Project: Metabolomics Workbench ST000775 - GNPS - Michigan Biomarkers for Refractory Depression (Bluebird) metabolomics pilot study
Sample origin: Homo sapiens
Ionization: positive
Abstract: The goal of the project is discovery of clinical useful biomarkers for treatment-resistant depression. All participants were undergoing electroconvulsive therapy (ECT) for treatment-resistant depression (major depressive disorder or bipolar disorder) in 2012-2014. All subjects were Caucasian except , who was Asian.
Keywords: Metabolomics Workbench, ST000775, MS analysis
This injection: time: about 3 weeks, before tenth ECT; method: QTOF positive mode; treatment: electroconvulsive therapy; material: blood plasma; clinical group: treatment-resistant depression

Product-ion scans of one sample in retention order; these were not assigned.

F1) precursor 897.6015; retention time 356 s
703.575:100 184.073:20 897.607:18

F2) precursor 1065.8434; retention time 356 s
703.577:100 725.556:88 1065.856:33 184.074:13 704.586:12 666.478:11 542.492:6 726.582:3 666.503:2

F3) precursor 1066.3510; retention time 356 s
703.571:100 725.554:71 1066.344:54 184.073:32 704.563:29 726.582:21 726.552:19 667.499:15 704.602:14 542.494:12 666.480:11 666.514:10 725.593:10 886.650:3 543.506:2

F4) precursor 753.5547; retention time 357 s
184.074:100 725.554:71 703.574:44 726.564:34 666.484:23 704.584:16 542.489:12 743.478:10 185.076:8 619.466:7 704.553:6 543.480:6 667.482:5 745.475:5 620.479:5 745.505:5 706.532:4 619.506:4 524.315:4 705.563:3 570.478:3 543.516:3 542.509:2 694.445:2 667.459:2

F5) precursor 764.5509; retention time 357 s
706.536:100 764.559:83 184.073:32 705.576:6 704.584:5 703.571:4 623.507:3 726.566:3 725.548:3 185.074:2 579.531:2

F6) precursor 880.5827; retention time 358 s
603.534:100 863.574:20 845.615:5 521.510:3 820.516:3 781.560:2

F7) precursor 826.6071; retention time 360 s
768.553:100 826.595:48 184.074:16

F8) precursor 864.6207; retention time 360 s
806.568:100 864.621:17 184.073:11

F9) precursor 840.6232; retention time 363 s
782.568:100 840.620:16 184.073:13

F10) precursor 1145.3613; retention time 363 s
751.580:100 752.562:55 782.585:49 804.549:48 778.524:28 729.581:26 805.560:25 666.485:23 729.611:22 778.550:17 756.550:16 727.568:15 780.561:15 692.488:14 184.074:14 828.549:14 782.541:13 779.551:12 726.578:12 730.589:12 744.543:11 728.515:10 767.528:10 766.531:10 783.561:10 692.513:9 754.558:9 730.612:9 725.543:8 694.492:8 757.548:8 729.522:7 758.570:6 753.561:6 751.531:6 725.573:6

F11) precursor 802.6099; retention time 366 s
744.555:100 619.468:49 743.460:47 184.074:21 219.174:11 220.177:5 597.485:4 785.530:3 146.981:2

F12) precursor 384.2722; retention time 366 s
384.272:100 162.947:27 375.266:26 262.258:9 262.246:8 222.025:8 118.920:6 240.027:6 184.076:5 86.098:4 375.290:3 264.275:3 366.322:2 285.035:2 81.068:2 136.934:2 349.342:2 180.958:2 163.131:2 121.104:1 95.083:1 354.732:1 290.282:1 103.073:1 161.097:1 109.105:1 375.778:1 322.252:1
